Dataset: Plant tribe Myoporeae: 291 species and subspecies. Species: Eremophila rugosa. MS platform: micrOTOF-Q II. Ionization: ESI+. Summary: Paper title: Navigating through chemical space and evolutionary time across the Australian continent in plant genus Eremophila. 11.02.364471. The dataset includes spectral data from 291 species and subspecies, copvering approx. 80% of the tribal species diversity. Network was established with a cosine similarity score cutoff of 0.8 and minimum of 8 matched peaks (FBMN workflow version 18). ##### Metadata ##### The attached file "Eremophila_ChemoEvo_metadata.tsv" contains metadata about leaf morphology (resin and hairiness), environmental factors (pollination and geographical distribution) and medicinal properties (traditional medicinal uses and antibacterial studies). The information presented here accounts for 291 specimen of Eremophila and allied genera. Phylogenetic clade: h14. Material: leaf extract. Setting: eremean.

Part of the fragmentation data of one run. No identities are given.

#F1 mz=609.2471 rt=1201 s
137.149 (37), 261.230 (30), 267.883 (69), 277.206 (33), 282.273 (100), 547.602 (38), 591.268 (42)

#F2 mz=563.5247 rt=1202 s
81.066 (5), 128.108 (5), 135.117 (6), 149.141 (5), 199.893 (4), 226.216 (5), 247.237 (14), 265.250 (14), 282.278 (100), 283.281 (16)

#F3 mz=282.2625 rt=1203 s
69.070 (100), 71.086 (30), 81.070 (31), 83.085 (100), 93.069 (27), 95.085 (32), 97.066 (27), 97.101 (57), 100.077 (34), 114.090 (33)

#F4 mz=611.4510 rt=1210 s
109.109 (6), 199.202 (7), 259.203 (8), 261.226 (8), 333.254 (9), 335.256 (9), 591.263 (9), 592.260 (12), 609.271 (100), 611.452 (26)

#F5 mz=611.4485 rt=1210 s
259.211 (16), 260.205 (9), 262.219 (11), 304.255 (9), 333.249 (13), 335.263 (24), 592.290 (17), 593.460 (10), 609.268 (100), 611.456 (41)

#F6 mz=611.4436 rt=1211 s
145.113 (8), 259.205 (13), 333.242 (22), 335.263 (18), 501.307 (8), 537.454 (10), 591.259 (10), 592.296 (10), 593.265 (10), 609.263 (100)

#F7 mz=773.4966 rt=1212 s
259.205 (26), 261.219 (11), 333.247 (17), 335.258 (34), 611.466 (100), 612.468 (51), 612.672 (7), 613.482 (11), 737.455 (8), 773.506 (15)

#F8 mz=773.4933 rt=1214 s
231.208 (7), 259.207 (18), 261.224 (7), 333.239 (14), 334.263 (8), 335.259 (25), 336.265 (7), 611.469 (100), 612.471 (40), 613.470 (9)

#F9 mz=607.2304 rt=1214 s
548.217 (70), 549.219 (75), 591.270 (79), 591.349 (100)

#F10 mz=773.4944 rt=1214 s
135.116 (8), 175.145 (8), 259.205 (30), 260.203 (12), 333.247 (27), 335.255 (29), 611.461 (100), 612.470 (45), 613.463 (8), 613.518 (8)

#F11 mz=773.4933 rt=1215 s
241.198 (12), 259.205 (31), 260.208 (7), 333.246 (27), 334.247 (8), 335.261 (41), 593.444 (8), 611.467 (100), 612.472 (50), 613.480 (8)

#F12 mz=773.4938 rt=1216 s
257.189 (8), 259.205 (29), 260.214 (7), 333.241 (15), 335.261 (31), 593.457 (8), 611.462 (100), 612.479 (48), 613.460 (8), 755.507 (7)

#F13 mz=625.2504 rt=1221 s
521.250 (28), 538.246 (95), 539.240 (24), 565.249 (100), 566.243 (57), 567.236 (30), 581.281 (38), 581.330 (36), 607.281 (53), 609.265 (27)

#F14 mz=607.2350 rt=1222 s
547.242 (100)

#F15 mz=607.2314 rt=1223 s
149.128 (61), 161.154 (79), 257.182 (72), 375.184 (68), 547.213 (100)

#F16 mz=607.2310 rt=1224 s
260.207 (73), 296.218 (69), 333.261 (76), 531.470 (68), 547.240 (100), 548.247 (68)

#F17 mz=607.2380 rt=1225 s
175.104 (100), 279.214 (84), 548.235 (86)

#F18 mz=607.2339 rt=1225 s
48.135 (100), 275.212 (39), 547.227 (53)

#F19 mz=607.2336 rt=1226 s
97.055 (100), 229.123 (73), 255.148 (79), 331.220 (75), 547.261 (100)

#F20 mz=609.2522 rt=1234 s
417.261 (38), 591.258 (100), 592.287 (74)

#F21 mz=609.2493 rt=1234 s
149.123 (20), 282.220 (16), 299.200 (22), 549.291 (19), 550.293 (17), 591.260 (100), 592.266 (40), 592.335 (28), 593.262 (31)

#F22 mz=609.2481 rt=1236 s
531.239 (14), 532.243 (15), 559.253 (11), 560.245 (5), 591.257 (100), 592.265 (40), 593.265 (6)

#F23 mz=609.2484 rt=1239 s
531.238 (12), 559.236 (9), 591.259 (100), 592.260 (40), 593.265 (6)

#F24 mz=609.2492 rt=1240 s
531.236 (12), 559.233 (7), 591.258 (100), 592.261 (30), 593.259 (5)

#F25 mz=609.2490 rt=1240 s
531.237 (9), 550.261 (6), 559.234 (9), 591.259 (100), 592.264 (31), 593.263 (8)

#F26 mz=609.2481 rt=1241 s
531.243 (12), 559.234 (9), 591.259 (100), 592.260 (39), 593.266 (9)

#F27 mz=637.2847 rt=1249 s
83.052 (6), 337.010 (6), 341.222 (8), 393.087 (9), 526.174 (11), 581.245 (100), 582.245 (46), 583.239 (10)

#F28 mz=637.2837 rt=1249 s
147.124 (8), 393.079 (10), 525.177 (16), 527.207 (7), 581.245 (100), 581.519 (8), 582.248 (36), 582.343 (21), 583.239 (11)

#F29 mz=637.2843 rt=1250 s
119.087 (5), 393.089 (8), 393.161 (6), 525.150 (6), 525.195 (9), 581.239 (100), 582.256 (43)

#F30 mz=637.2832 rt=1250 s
109.125 (6), 393.086 (9), 525.177 (13), 581.244 (100), 581.386 (13), 582.245 (31), 583.287 (6)

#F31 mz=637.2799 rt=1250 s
393.108 (10), 449.143 (6), 525.172 (7), 581.239 (100), 582.232 (42), 582.330 (18), 583.247 (7)

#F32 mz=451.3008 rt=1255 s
81.071 (100), 82.074 (12), 95.084 (8), 137.132 (53), 138.136 (19), 191.073 (11), 205.089 (14), 219.103 (7), 259.128 (14), 341.212 (10)

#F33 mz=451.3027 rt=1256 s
81.071 (100), 95.087 (9), 137.133 (87), 138.133 (11), 191.068 (7), 205.084 (10), 241.120 (10), 259.133 (18), 315.203 (13), 341.210 (8)

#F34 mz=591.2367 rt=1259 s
205.094 (84), 487.266 (100), 532.292 (75)

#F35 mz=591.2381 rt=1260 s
368.286 (67), 520.055 (58), 589.311 (100)

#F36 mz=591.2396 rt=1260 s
589.343 (100)

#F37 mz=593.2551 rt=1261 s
492.299 (4), 531.242 (4), 564.245 (4), 591.259 (100)

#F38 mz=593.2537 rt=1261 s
221.159 (4), 411.762 (5), 416.134 (4), 533.266 (6), 534.240 (4), 562.977 (4), 591.257 (100)

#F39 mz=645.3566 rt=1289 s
191.070 (30), 205.087 (83), 215.142 (19), 219.102 (19), 259.133 (79), 269.190 (33), 313.171 (33), 315.191 (58), 331.191 (100), 332.212 (18)

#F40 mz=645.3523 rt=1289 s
191.069 (52), 203.073 (22), 205.087 (69), 219.100 (25), 259.136 (100), 269.188 (22), 313.178 (24), 315.197 (57), 331.188 (92), 332.188 (32)

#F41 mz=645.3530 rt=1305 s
191.071 (29), 203.074 (15), 205.088 (61), 219.099 (24), 259.134 (100), 269.186 (20), 315.196 (76), 331.190 (100), 332.193 (17), 333.206 (15)

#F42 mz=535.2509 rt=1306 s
69.070 (100), 515.434 (98)

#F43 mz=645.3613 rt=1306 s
191.070 (35), 205.086 (58), 215.138 (16), 219.101 (16), 259.133 (100), 313.185 (16), 315.196 (48), 331.191 (57), 332.194 (20), 333.208 (22)

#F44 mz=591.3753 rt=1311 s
161.093 (36), 191.072 (62), 205.086 (92), 245.107 (38), 259.135 (100), 277.215 (96), 345.282 (39), 555.392 (53), 573.469 (34), 574.383 (42)

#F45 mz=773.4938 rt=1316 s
121.105 (6), 259.206 (14), 333.244 (8), 335.255 (25), 336.255 (13), 593.457 (8), 611.466 (100), 612.480 (35), 613.475 (9), 738.458 (6)

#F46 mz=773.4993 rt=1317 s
184.072 (9), 259.201 (17), 333.242 (19), 335.254 (25), 337.282 (9), 611.466 (100), 612.466 (37), 613.469 (12), 737.535 (8), 738.464 (8)

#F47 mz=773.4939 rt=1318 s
259.206 (20), 261.220 (6), 333.238 (15), 335.259 (27), 611.470 (100), 612.469 (57), 613.475 (9), 737.506 (6), 755.488 (8), 756.575 (8)

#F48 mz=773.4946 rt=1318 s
259.211 (24), 261.227 (6), 333.242 (13), 334.247 (6), 335.255 (28), 337.266 (5), 610.433 (5), 611.469 (100), 612.470 (33), 613.469 (10)

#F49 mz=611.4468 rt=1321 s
95.084 (23), 109.100 (20), 231.209 (19), 241.196 (23), 259.208 (65), 261.222 (29), 333.240 (100), 335.256 (72), 336.253 (18), 593.456 (34)

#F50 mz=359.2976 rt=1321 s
67.054 (22), 71.085 (100), 81.070 (40), 83.084 (36), 85.101 (84), 95.087 (58), 97.102 (37), 99.114 (21), 109.102 (41), 267.271 (26)

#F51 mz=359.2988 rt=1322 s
69.070 (18), 71.085 (100), 81.069 (44), 83.086 (29), 85.100 (91), 95.086 (68), 97.102 (38), 109.101 (35), 123.121 (19), 267.271 (23)

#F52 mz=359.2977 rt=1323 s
67.055 (21), 71.086 (98), 81.070 (57), 83.085 (32), 85.102 (96), 95.085 (100), 97.101 (32), 109.102 (58), 111.117 (24), 123.116 (21)

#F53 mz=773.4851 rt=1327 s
161.130 (6), 259.207 (20), 260.206 (6), 333.239 (16), 333.293 (6), 335.256 (25), 594.430 (5), 611.464 (100), 612.471 (47), 613.465 (9)

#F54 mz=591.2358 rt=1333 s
87.052 (54), 241.228 (51), 259.197 (100), 313.274 (81), 334.218 (46)

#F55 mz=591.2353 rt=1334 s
259.211 (100), 260.200 (70), 313.277 (75), 459.011 (77), 589.211 (67)

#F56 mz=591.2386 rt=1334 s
259.223 (100), 476.494 (81)

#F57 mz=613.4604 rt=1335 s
83.091 (22), 109.100 (40), 187.148 (35), 259.202 (47), 291.185 (29), 333.258 (29), 335.251 (100), 336.267 (28), 337.272 (43), 611.463 (24)

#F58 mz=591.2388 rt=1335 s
110.101 (90), 121.059 (100), 205.093 (87), 433.213 (78), 523.792 (81), 560.240 (98)

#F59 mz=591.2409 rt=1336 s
259.203 (100), 283.200 (66), 436.651 (63), 485.372 (66), 531.249 (72), 559.216 (85)

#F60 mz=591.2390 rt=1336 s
259.207 (81), 284.292 (84), 313.271 (88), 531.229 (98), 559.240 (100)
